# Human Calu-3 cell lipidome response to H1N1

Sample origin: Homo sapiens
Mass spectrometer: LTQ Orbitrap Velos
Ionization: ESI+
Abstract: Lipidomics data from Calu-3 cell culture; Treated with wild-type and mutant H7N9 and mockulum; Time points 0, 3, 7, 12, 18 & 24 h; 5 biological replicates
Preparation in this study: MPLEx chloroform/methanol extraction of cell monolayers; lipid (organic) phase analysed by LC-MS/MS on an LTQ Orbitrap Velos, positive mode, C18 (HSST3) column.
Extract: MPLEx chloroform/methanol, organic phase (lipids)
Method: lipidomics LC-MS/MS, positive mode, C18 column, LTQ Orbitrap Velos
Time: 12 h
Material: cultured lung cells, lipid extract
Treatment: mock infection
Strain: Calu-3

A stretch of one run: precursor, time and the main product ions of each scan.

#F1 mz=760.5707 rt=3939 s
m/z:
184.049 356.073 381.037 478.506 496.496 506.493 565.418 663.579 743.635 751.679
Abund:
999 46 28 60 46 31 50 38 97 42

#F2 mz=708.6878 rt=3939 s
m/z:
411.318 423.387 439.537 563.637 565.575 566.641 582.393 663.443 690.794 691.530
Abund:
621 323 363 352 999 773 348 434 496 714

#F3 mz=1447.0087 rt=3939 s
m/z:
575.615 843.470 845.575 853.473 854.495 871.460 872.552 881.780 897.432 1429.284
Abund:
327 129 161 616 473 999 792 136 158 151

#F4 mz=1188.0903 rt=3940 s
m/z:
605.768 616.695 870.796 1007.211 1041.627 1047.650 1128.085 1152.014 1170.024 1188.084
Abund:
138 132 158 185 110 116 195 155 554 999

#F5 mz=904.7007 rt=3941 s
m/z:
184.035 431.218 710.415 721.758 843.104 844.795 845.719 874.795 876.858 886.820
Abund:
999 68 196 171 82 214 272 79 79 209

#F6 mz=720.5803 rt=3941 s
m/z:
183.984 453.347 454.358 579.402 580.376 593.404 594.427 685.609 702.879 703.748
Abund:
999 20 25 95 113 148 199 31 31 33

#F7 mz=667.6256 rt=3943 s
m/z:
190.084 286.021 311.290 312.293 327.172 414.105 667.631
Abund:
43 48 999 880 118 40 197

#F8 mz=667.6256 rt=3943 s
m/z:
297.256 311.316 312.302 355.653 605.267 609.531 611.467 632.501 649.538 650.471
Abund:
30 999 765 32 32 42 53 57 335 86

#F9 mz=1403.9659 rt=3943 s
m/z:
755.250 756.442 757.526 852.595 1009.286 1340.714 1343.329 1360.303 1366.094 1385.937
Abund:
370 999 579 83 76 81 87 195 84 488

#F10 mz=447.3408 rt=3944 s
m/z:
151.161 237.118 349.407 350.380 357.285 387.147 429.391
Abund:
377 124 210 999 153 128 673

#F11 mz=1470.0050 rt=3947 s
m/z:
575.522 601.667 851.567 853.504 869.533 871.484 873.537 879.514 897.507 899.571
Abund:
152 130 112 430 96 999 90 602 902 128

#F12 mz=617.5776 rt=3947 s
m/z:
95.084 97.100 109.100 111.115 121.099 123.115 135.115 266.280 368.383 369.387
Abund:
354 999 290 473 137 147 118 276 268 125

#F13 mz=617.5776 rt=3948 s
m/z:
281.289 289.263 301.314 307.280 317.349 335.306 363.278 375.310 377.391 599.597
Abund:
345 291 218 737 337 999 215 213 224 703

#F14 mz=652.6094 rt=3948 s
m/z:
178.038 229.232 335.049 383.284 509.524 555.847 561.401 634.564 635.997 636.811
Abund:
152 156 196 262 393 211 238 603 999 319

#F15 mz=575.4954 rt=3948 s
m/z:
95.084 97.100 109.100 121.100 123.115 135.115 149.130 237.218 265.249 575.495
Abund:
501 284 338 425 207 409 194 226 193 999

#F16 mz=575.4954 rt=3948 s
m/z:
135.101 149.129 219.164 237.219 247.193 265.172 293.266 321.282 339.374 501.539
Abund:
161 83 184 613 153 999 104 390 107 229

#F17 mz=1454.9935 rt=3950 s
m/z:
602.692 604.728 849.617 850.633 851.673 852.700 853.591 877.633 878.512 879.675
Abund:
385 342 429 615 362 387 548 651 999 407

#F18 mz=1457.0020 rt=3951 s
m/z:
813.015 850.603 867.646 874.630 895.840 1117.705 1293.160 1396.133 1397.578 1435.260
Abund:
338 869 999 570 409 490 423 347 570 666

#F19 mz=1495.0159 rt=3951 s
m/z:
746.732 774.713 875.375 876.583 892.662 893.567 894.578 901.483 1212.937 1494.998
Abund:
319 341 674 484 999 477 407 625 289 338

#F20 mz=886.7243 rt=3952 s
m/z:
183.965 604.703 622.545 633.523 685.665 776.800 827.692 868.044 868.738 884.327
Abund:
375 262 419 328 894 282 367 999 607 217

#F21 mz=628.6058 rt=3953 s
m/z:
341.303 342.315 346.375 355.259 383.400 415.333 507.533 593.624 610.697 611.571
Abund:
358 298 145 101 185 360 163 175 999 531

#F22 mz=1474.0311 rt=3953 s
m/z:
95.085 263.233 274.965 278.935 296.946 599.497 601.509 1268.552 1297.212 1337.927
Abund:
71 100 999 118 85 324 320 73 89 71

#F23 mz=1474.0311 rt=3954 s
m/z:
599.604 601.564 849.613 855.563 871.595 872.749 873.654 875.565 898.589 899.572
Abund:
393 382 174 133 236 433 853 999 247 241

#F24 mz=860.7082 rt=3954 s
m/z:
164.007 184.070 185.074 186.074 385.268 784.328
Abund:
32 999 71 32 37 21

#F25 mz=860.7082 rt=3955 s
m/z:
184.045 475.420 549.359 561.371 588.566 599.444 622.791 688.640 817.653 842.637
Abund:
116 195 110 174 126 124 110 192 999 502

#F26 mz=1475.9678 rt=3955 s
m/z:
95.084 121.099 256.955 263.233 265.248 274.965 599.493 601.510 603.525 875.467
Abund:
67 36 111 43 52 999 52 758 47 40

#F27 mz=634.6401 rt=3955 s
m/z:
95.084 97.100 109.100 266.280 267.284 284.291 285.294 368.383 369.387 617.634
Abund:
42 35 37 999 759 134 93 244 322 591

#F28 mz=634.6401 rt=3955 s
m/z:
266.264 267.264 284.302 285.277 368.395 369.416 617.709 618.464
Abund:
159 124 40 27 28 32 999 44

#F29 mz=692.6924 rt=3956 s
m/z:
184.009 347.137 348.254 403.244 404.235 459.304 460.406 657.183 674.649 675.582
Abund:
999 232 160 293 489 303 408 50 241 240

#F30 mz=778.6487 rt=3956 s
m/z:
183.987 184.969 186.071 392.359 539.598 593.827 654.659 735.630 760.730 761.637
Abund:
999 320 86 110 21 22 314 21 63 27
